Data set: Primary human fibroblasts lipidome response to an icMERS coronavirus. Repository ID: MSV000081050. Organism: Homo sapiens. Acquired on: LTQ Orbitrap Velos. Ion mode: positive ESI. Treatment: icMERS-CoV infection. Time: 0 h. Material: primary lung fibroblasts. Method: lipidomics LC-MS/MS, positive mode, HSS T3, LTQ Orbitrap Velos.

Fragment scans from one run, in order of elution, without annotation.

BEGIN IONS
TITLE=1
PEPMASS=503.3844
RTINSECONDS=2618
233.1462 13
234.1784 14
390.4502 11
391.3121 17
445.4514 10
446.4335 40
447.3751 100
485.4204 62
486.5111 26
494.5237 10
END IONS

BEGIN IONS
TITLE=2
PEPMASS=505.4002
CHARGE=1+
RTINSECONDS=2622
130.1339 11
181.2293 11
235.1438 12
447.4895 9
449.5016 16
469.6545 13
486.4282 8
487.5452 100
488.3913 8
497.1151 8
END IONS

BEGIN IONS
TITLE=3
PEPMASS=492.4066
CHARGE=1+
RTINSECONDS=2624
437.4257 3
448.4348 100
475.4811 13
END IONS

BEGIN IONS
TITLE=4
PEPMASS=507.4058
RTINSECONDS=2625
132.1015 6
225.1162 7
271.1222 10
409.4118 5
449.4824 6
464.6862 4
471.7308 8
477.5669 6
489.5152 100
490.4914 14
END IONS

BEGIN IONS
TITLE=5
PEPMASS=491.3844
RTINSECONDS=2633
165.0428 31
285.1441 29
431.4268 70
433.4709 75
435.3603 54
445.7235 45
446.4409 100
472.9620 47
474.5794 69
482.7924 57
END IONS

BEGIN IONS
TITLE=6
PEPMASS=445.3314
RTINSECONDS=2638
99.0816 8
139.0222 80
141.0498 43
287.0986 34
289.2284 56
305.1873 10
307.2051 49
427.3922 38
428.4584 9
429.1263 100
END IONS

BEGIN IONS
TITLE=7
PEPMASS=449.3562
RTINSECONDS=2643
85.0812 41
99.0064 26
141.0790 100
142.0684 71
289.2421 27
290.2036 59
291.2030 57
308.2403 92
309.2304 95
431.5117 48
END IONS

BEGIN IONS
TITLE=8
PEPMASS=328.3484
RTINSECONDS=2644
237.2241 7
251.1158 10
252.2155 14
253.0854 11
268.3299 100
296.3342 9
298.2400 18
298.8404 7
310.3543 39
311.3032 20
END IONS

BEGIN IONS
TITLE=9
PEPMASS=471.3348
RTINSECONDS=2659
270.2947 23
271.2146 28
329.2189 73
330.1688 100
331.2808 33
411.1739 35
415.3888 22
443.3002 12
453.4767 95
454.4552 18
END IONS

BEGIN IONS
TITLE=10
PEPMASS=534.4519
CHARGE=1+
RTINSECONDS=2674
199.0591 18
366.4188 6
447.4131 7
474.5036 13
476.4268 7
490.5228 7
515.8395 11
516.5142 100
517.5012 47
525.8193 16
END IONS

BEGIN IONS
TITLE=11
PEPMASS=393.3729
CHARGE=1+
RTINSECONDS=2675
95.0853 59
97.1010 41
109.1011 83
111.1168 37
123.1169 86
137.1326 100
151.1482 51
165.1639 36
183.1380 55
375.3621 37
END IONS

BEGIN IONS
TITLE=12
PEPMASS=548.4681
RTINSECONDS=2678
270.0194 15
328.7875 18
348.3633 26
488.5637 31
489.3765 21
490.2377 17
491.1396 17
530.5248 100
531.5405 89
540.0822 43
END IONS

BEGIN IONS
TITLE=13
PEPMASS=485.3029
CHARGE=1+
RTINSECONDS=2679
268.2386 19
373.4310 36
411.3112 19
424.4936 22
425.4712 66
441.3970 23
442.5311 17
449.7832 25
466.7244 52
468.4859 100
END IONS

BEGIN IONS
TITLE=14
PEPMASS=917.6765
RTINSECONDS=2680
469.4325 59
470.4331 100
471.4068 65
END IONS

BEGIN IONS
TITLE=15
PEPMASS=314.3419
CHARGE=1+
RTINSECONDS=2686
81.0827 20
123.1366 20
202.1369 13
230.0313 17
272.3291 15
279.7561 26
286.3149 13
297.1978 100
297.8452 28
300.3757 21
END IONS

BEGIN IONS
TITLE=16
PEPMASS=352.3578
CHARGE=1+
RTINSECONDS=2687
142.0677 42
170.1293 29
184.0921 63
198.1732 33
212.1358 70
240.2951 100
268.2837 90
282.3256 64
316.2379 31
321.3593 58
END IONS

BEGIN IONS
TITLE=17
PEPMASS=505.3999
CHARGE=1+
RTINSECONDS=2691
235.1635 5
249.2797 4
277.3275 4
343.0275 5
361.7044 5
459.5416 11
462.3224 8
485.4142 6
487.5805 100
496.8691 8
END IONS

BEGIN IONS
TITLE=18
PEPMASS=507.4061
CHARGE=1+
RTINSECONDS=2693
409.4763 6
419.4514 6
447.5210 23
448.5155 14
449.4588 6
451.4616 11
461.5136 11
477.6741 9
489.5981 100
490.5689 16
END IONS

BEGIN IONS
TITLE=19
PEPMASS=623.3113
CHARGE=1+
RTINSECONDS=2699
249.3037 3
267.2697 91
322.0801 50
371.1662 12
562.8095 4
567.4307 14
587.6689 5
604.8078 13
605.6709 27
606.3818 100
END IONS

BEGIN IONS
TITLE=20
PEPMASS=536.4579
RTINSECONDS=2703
104.1063 21
147.0663 13
149.0450 70
184.0727 14
221.0840 15
281.0514 100
299.0619 87
341.0180 14
344.9767 24
415.0385 37
END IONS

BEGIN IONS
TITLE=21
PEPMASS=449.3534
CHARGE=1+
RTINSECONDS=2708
104.8535 9
109.1012 23
128.0209 12
149.0235 100
150.0267 80
151.0282 21
172.2199 13
222.7506 11
342.9923 10
END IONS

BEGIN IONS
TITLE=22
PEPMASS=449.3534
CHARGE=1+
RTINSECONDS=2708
85.0736 35
99.0464 26
141.0677 100
142.1124 66
143.1247 19
289.1983 38
290.2302 79
291.1841 79
308.2467 35
309.2441 35
END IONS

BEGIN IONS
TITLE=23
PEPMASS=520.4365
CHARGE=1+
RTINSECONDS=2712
264.1619 100
362.4279 4
388.3516 7
398.2615 3
418.8499 3
447.3661 20
460.3830 6
461.3943 3
502.5070 27
503.4389 58
END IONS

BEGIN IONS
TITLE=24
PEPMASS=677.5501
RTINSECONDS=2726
184.0736 100
185.0771 28
186.0778 12
END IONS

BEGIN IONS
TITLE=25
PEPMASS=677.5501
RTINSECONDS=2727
183.9755 100
184.9879 36
186.0032 17
659.5558 23
END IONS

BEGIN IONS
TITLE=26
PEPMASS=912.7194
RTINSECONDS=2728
643.4525 16
651.8793 19
652.7502 100
697.6833 41
772.2145 20
825.7228 45
827.4465 49
854.6227 25
881.1549 24
894.8116 40
END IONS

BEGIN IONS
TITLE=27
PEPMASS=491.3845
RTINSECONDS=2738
136.8611 4
139.1769 3
419.4474 4
431.2143 10
433.5263 11
445.5298 16
455.5375 21
473.5025 100
474.5446 12
483.0661 19
END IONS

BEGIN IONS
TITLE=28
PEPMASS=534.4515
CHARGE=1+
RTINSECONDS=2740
266.2878 13
434.5005 8
447.5112 24
474.3806 19
479.4514 9
488.6617 11
498.5674 10
516.5279 100
517.4894 27
525.9034 15
END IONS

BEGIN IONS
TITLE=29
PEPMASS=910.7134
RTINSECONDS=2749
283.0846 59
284.0624 13
628.7445 24
648.7843 7
649.7116 21
650.6172 100
651.6301 13
668.7438 6
697.7005 5
826.6642 11
END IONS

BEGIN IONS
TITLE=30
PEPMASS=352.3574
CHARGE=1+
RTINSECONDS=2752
111.0878 50
125.0850 23
212.2277 24
222.1750 29
226.0396 39
240.2507 32
247.2490 28
293.2683 23
334.2946 100
335.3748 97
END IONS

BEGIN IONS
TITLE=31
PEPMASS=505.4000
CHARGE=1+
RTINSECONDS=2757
130.0825 66
174.0875 53
209.0506 39
217.2747 61
220.2074 42
323.0920 49
449.5126 60
460.4696 100
470.3809 93
473.4254 50
END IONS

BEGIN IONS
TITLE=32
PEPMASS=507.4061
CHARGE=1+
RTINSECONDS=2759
225.0988 12
271.0761 9
447.2999 21
448.3874 19
451.4847 11
462.4007 11
471.4823 11
488.7539 16
489.5044 100
490.5020 24
END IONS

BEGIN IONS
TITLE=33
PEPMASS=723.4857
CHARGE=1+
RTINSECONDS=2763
184.0546 72
537.6860 28
538.6509 100
599.5663 92
625.5831 64
662.8796 34
664.2665 50
665.4918 39
705.7690 64
706.7201 60
END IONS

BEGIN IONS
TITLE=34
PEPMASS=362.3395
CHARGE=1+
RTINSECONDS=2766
147.0658 10
153.2023 15
230.2049 11
270.2933 10
302.1675 22
327.2358 36
336.9211 17
344.3719 60
345.3557 100
346.3710 14
END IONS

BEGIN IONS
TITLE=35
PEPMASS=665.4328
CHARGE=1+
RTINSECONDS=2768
149.0606 5
184.0750 6
191.1067 6
479.2361 14
495.2625 7
497.2434 36
535.2973 53
553.3060 27
591.3600 81
647.4220 100
END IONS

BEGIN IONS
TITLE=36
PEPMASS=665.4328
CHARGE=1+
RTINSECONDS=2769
553.4910 4
591.5200 12
609.4370 34
647.5671 100
END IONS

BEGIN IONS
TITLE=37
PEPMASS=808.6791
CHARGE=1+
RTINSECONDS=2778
183.9655 22
207.8991 10
469.3444 60
601.5441 10
623.5833 100
625.5722 11
721.6836 14
749.5569 51
750.6211 19
790.8831 9
END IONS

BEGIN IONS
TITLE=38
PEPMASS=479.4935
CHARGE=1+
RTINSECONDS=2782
140.0296 100
141.1081 6
405.4661 18
419.4303 5
423.3686 6
434.4051 14
460.7867 5
461.5185 36
462.4412 11
463.5245 7
END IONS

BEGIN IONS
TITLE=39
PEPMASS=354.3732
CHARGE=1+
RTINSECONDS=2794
103.0625 94
175.1133 59
211.1807 22
309.9839 40
312.3332 27
313.1038 14
319.3389 17
325.0804 15
336.3890 100
337.4028 100
END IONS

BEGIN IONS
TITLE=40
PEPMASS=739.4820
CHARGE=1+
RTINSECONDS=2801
427.3195 10
503.4516 25
556.5327 10
662.6312 11
665.7687 8
679.7392 11
680.6643 100
681.6594 12
694.5781 14
721.7633 23
END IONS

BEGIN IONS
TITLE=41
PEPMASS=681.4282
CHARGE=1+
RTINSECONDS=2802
569.3702 18
591.4720 3
625.4461 100
647.5528 13
END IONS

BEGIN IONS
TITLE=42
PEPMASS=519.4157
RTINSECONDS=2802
92.9279 6
109.1017 9
185.8773 6
307.1086 27
329.2323 5
363.1721 100
407.1980 25
419.2360 19
463.2601 40
466.1127 6
END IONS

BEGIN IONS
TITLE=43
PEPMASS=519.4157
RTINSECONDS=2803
363.3571 16
399.4771 8
407.2163 11
419.3937 23
445.5063 10
463.2828 100
483.5538 8
501.4919 87
502.4864 11
511.3168 11
END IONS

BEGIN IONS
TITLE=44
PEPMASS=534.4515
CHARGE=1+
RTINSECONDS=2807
336.3323 12
474.3915 15
478.4030 24
499.3844 14
504.5466 14
515.8392 23
516.5391 100
517.4128 69
519.4610 14
525.6732 27
END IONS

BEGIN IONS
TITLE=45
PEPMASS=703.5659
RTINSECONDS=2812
184.0148 100
185.0006 27
186.0733 10
685.7233 16
END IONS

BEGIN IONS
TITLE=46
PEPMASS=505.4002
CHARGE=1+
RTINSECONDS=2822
219.2518 11
311.2491 8
337.3254 8
429.4721 7
445.4916 24
460.4738 8
461.4930 8
487.4740 100
488.5917 26
497.0747 31
END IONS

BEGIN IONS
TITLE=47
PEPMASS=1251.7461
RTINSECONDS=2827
884.7139 26
885.7277 100
886.7593 36
1046.8137 8
1047.8046 72
1048.7872 34
END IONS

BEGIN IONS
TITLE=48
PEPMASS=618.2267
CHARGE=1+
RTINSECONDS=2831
305.1347 14
343.8147 14
555.6474 31
557.6518 24
578.1086 17
581.3911 13
599.5403 100
600.6248 59
601.4496 30
608.9801 16
END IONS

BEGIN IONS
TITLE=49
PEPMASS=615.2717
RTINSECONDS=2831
239.2146 29
240.1900 11
340.1329 5
341.3203 7
342.0871 14
595.8958 3
597.0372 6
598.2698 100
600.2098 3
607.3664 2
END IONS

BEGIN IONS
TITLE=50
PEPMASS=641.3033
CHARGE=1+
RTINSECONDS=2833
328.3813 38
354.4193 33
359.2894 16
500.5609 19
517.5339 86
539.4986 33
581.5356 26
585.5843 100
623.7665 91
624.7082 42
END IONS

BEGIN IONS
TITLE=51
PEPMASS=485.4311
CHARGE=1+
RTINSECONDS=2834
127.1055 9
171.0046 11
215.8598 8
329.1711 18
330.1762 26
344.1907 32
373.1938 30
383.9795 10
429.2547 100
434.4026 9
END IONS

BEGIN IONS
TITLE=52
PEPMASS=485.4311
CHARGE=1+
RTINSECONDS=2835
329.0743 11
344.2314 23
356.3834 12
359.2677 11
409.4796 11
429.3654 70
430.4405 11
458.7303 11
467.3804 100
468.4910 56
END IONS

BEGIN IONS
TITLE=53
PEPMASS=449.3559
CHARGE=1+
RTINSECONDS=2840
85.1096 27
141.0275 74
142.0648 54
148.9281 15
289.1010 47
290.2136 100
291.1806 92
309.2689 20
430.2157 23
431.4705 31
END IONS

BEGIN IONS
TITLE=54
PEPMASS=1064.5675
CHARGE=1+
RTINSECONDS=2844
470.0804 40
881.4179 27
901.7637 99
902.7119 100
969.8643 27
979.6234 39
982.5020 36
988.5479 29
1004.6166 68
1055.9589 44
END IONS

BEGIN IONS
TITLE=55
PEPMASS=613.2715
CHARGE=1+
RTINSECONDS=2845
221.2649 3
239.2242 61
340.0364 30
594.6145 5
595.7481 26
596.3632 100
END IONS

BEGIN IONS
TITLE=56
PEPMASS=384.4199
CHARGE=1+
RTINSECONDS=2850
103.1140 4
113.1104 5
131.1163 9
132.0272 4
212.2646 100
213.2196 4
268.2105 10
284.7599 4
314.3880 4
325.3359 4
END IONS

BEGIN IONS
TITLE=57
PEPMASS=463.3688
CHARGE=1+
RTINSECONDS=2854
99.0453 39
141.0233 59
142.1600 34
290.1552 37
291.2273 44
305.2261 31
308.2207 30
323.2284 30
445.4596 100
446.2308 34
END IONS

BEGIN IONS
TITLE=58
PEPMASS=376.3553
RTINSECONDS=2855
169.1337 31
258.2700 22
271.8289 22
293.1793 32
313.1683 27
317.0633 58
320.3722 30
341.3132 82
358.2891 87
359.3851 100
END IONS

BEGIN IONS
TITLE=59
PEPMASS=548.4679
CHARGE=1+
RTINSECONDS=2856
472.7664 17
489.4396 21
493.2786 100
503.5008 19
507.4595 14
520.3395 17
529.9351 19
530.6570 95
531.4935 35
539.7678 31
END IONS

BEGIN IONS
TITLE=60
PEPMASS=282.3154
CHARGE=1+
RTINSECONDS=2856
95.0849 2
97.1011 3
109.1006 2
114.0914 2
121.1015 2
123.1174 2
135.1165 2
247.2419 3
265.2526 3
282.3156 100
END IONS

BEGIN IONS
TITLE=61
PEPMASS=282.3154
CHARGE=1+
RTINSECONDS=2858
133.0916 5
165.1972 10
191.1545 5
212.2308 7
222.2569 6
223.2210 9
240.1896 7
241.1850 5
264.1404 17
265.2720 100
END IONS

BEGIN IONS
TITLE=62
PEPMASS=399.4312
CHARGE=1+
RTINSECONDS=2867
129.0054 4
199.0316 10
255.2336 12
273.0864 6
299.1396 65
300.1363 5
311.3086 4
353.3717 3
354.3617 100
381.2794 25
END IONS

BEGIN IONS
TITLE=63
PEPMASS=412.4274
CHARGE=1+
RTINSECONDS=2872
153.1860 7
166.1840 6
227.2323 8
301.2654 80
313.1865 6
334.2719 8
354.4132 8
377.4503 65
394.4799 100
395.4635 80
END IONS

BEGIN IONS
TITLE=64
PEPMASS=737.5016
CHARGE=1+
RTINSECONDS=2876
184.1036 34
520.9503 9
552.6785 25
595.7332 11
596.6498 100
639.6451 22
677.6698 14
679.6588 37
719.9082 13
720.7428 23
END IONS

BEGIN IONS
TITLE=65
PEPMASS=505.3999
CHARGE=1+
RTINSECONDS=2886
428.9164 10
443.7435 6
445.5405 12
447.4118 24
448.3792 31
449.3652 100
460.5173 7
463.4325 12
488.5557 19
497.0175 19
END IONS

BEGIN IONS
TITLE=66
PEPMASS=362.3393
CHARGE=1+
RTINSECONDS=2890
123.1550 25
132.1602 23
197.0292 18
224.2428 25
250.1610 47
270.3397 17
307.2154 100
326.3688 17
332.2556 21
344.4272 88
END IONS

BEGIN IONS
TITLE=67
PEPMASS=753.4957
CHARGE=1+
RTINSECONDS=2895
184.1363 100
185.0239 27
628.7172 21
655.7406 42
692.6942 24
693.5688 86
694.6834 66
706.6432 43
734.9377 24
735.7009 55
END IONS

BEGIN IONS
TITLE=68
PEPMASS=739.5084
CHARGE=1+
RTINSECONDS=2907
183.9839 100
184.9459 7
554.7339 17
556.6921 29
596.7972 10
608.7474 11
641.7092 12
679.4409 80
680.6111 98
721.6991 14
END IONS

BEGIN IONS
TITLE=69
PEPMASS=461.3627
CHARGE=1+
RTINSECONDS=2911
85.0564 33
99.0406 36
113.0610 8
141.0147 75
148.9465 10
155.0656 58
289.0812 100
303.1050 83
307.1794 41
321.1859 26
END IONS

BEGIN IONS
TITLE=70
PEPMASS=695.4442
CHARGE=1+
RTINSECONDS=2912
184.0740 17
193.1587 15
221.1540 54
363.1721 100
419.2344 39
479.2365 15
509.2459 15
535.2977 80
591.3606 80
647.4232 34
END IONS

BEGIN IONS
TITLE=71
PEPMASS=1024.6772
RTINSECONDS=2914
264.2130 9
376.3340 4
520.5571 52
538.6982 5
635.5896 3
682.5978 9
683.2435 4
844.7776 17
862.9001 15
1006.7868 100
END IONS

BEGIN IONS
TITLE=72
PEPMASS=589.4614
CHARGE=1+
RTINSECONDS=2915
251.2994 13
257.2585 10
529.5972 30
531.5150 64
532.6775 15
533.5035 14
547.6955 13
561.6891 11
571.5330 100
572.2284 23
END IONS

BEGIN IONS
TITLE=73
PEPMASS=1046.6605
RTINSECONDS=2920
527.2755 2
884.7148 100
885.6837 25
END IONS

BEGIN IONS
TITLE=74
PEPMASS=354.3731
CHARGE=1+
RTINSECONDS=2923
103.0811 100
175.0576 36
211.1374 10
244.2678 11
283.2874 11
284.7173 24
318.3732 19
322.3970 11
337.3201 55
338.4200 12
END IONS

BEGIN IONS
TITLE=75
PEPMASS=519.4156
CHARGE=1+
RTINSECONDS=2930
253.2878 4
400.4344 4
463.4812 4
473.4359 5
474.5189 9
484.3777 5
497.0669 5
501.5266 100
502.5534 17
510.7450 10
END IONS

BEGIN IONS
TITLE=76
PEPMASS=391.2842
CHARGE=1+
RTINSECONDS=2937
71.0288 13
113.1483 30
148.9812 100
167.0050 24
261.0178 16
279.1424 99
END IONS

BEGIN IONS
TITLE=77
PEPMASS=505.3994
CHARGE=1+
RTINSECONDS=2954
255.2099 4
447.3112 11
463.5439 8
469.6698 8
470.5329 5
477.4916 4
487.5312 100
488.5937 22
497.2465 13
499.1266 6
END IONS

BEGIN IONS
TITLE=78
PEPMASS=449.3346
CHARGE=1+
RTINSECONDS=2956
85.0958 26
141.1682 44
142.1099 43
289.1904 29
290.1696 69
291.2130 63
308.2476 16
309.1931 24
391.4607 16
431.3984 100
END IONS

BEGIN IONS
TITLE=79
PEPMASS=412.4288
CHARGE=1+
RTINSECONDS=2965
282.3348 3
300.3717 24
301.1649 20
312.3646 3
352.3877 8
356.3484 2
366.4440 3
377.3958 3
394.4283 100
395.4019 12
END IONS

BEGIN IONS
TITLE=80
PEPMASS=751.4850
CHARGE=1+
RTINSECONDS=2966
146.9818 14
184.0734 12
545.4590 4
546.4604 5
567.4379 15
568.4402 15
647.4221 100
692.4358 3
END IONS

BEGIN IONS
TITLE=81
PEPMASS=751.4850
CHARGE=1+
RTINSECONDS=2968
567.6674 3
568.6138 8
610.5976 12
647.5907 33
691.6179 8
692.5316 31
693.5042 2
705.5288 100
733.6517 3
END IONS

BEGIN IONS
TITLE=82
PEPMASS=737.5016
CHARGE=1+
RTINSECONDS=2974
184.0734 30
185.0772 4
299.1425 7
327.1754 12
345.1854 5
549.3101 5
552.5022 4
605.3752 12
639.4402 100
661.4384 12
END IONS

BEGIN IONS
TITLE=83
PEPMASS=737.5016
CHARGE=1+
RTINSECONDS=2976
184.0600 5
481.2351 3
551.7009 4
552.5989 43
596.7134 4
639.5515 100
640.2719 4
678.5717 5
679.5506 42
719.6534 4
END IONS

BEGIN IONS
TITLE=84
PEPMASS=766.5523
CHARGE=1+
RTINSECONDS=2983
184.0701 26
579.5458 25
580.6572 10
581.5648 23
625.5841 73
668.6266 12
679.5340 100
707.5611 38
748.6967 12
749.6540 16
END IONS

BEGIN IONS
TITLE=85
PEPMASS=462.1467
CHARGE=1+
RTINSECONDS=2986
123.1176 5
149.0449 26
150.0437 5
225.0439 8
341.0170 30
342.0181 87
359.0294 34
360.0290 100
401.2371 9
430.0877 28
END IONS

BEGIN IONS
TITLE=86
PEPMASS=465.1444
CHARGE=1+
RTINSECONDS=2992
149.0451 26
150.0441 10
151.0414 12
342.0170 22
343.0153 46
344.0157 96
360.0289 27
361.0257 44
362.0268 100
432.0867 43
END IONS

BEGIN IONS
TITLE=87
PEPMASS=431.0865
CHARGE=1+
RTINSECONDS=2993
341.0904 23
342.0860 46
343.0725 100
359.0768 7
360.0840 12
361.0547 29
END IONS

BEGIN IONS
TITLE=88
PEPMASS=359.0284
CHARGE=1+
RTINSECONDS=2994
95.0802 29
191.1423 40
192.9197 25
240.2610 20
265.2093 20
287.2620 21
303.3580 42
331.1509 22
340.3984 35
341.3532 100
END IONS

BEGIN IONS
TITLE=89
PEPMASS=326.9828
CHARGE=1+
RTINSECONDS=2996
175.0301 7
213.1615 9
251.0001 100
266.2943 13
267.1773 8
285.2677 5
291.2415 8
308.2987 14
309.3593 20
318.2650 13
END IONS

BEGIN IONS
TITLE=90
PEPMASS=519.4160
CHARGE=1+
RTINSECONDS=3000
403.4610 5
443.3347 7
459.4901 14
461.3901 9
463.1957 18
464.2309 5
474.5395 9
487.5106 6
501.5186 100
502.3674 22
END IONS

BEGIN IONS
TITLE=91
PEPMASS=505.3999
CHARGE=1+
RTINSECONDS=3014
130.1520 6
331.9467 7
333.3608 6
399.3300 7
445.5466 19
447.4392 11
463.7249 7
487.4828 100
488.5565 17
497.3616 10
END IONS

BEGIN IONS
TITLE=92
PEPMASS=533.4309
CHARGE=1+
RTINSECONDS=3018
221.0386 6
420.7476 6
459.5576 8
475.4562 18
497.6024 9
501.7168 5
505.5516 8
515.5737 100
516.4933 21
525.0128 14
END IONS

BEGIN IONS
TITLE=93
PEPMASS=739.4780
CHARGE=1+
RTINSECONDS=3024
183.9892 3
597.5518 11
598.5500 100
641.5935 16
647.4868 8
679.5283 5
721.8038 4
722.5323 5
END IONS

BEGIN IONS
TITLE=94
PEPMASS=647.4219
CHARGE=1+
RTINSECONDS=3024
479.2351 7
535.2976 55
591.3602 100
647.4226 87
END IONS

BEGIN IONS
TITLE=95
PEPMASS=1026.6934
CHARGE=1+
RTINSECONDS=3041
522.7571 25
540.7009 100
541.6177 3
702.6280 20
864.0432 7
864.7886 20
905.7208 4
936.8307 2
1008.7360 3
END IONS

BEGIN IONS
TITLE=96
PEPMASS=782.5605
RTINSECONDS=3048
184.0298 100
185.0032 23
185.9875 7
599.6570 9
628.7133 3
722.6156 3
723.6564 36
764.6596 5
765.7332 3
END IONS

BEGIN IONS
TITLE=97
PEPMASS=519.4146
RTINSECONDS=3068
279.2971 5
417.3463 6
456.4737 5
460.7323 5
461.5629 11
474.4803 6
477.5099 6
483.8543 6
501.5802 100
502.5406 15
END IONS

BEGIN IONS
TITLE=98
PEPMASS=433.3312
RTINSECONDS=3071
85.0774 37
99.1248 23
127.0656 71
141.0398 82
149.0126 28
275.0915 100
289.0908 86
293.1206 40
307.2307 27
415.4724 70
END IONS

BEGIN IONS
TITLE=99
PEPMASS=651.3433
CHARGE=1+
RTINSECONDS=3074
277.2253 15
295.2308 96
321.9823 45
371.0827 2
595.4087 3
632.0743 3
634.1824 100
END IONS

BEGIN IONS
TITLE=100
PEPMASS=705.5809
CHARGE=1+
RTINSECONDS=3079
124.9998 3
184.0735 100
185.0770 26
186.0777 10
END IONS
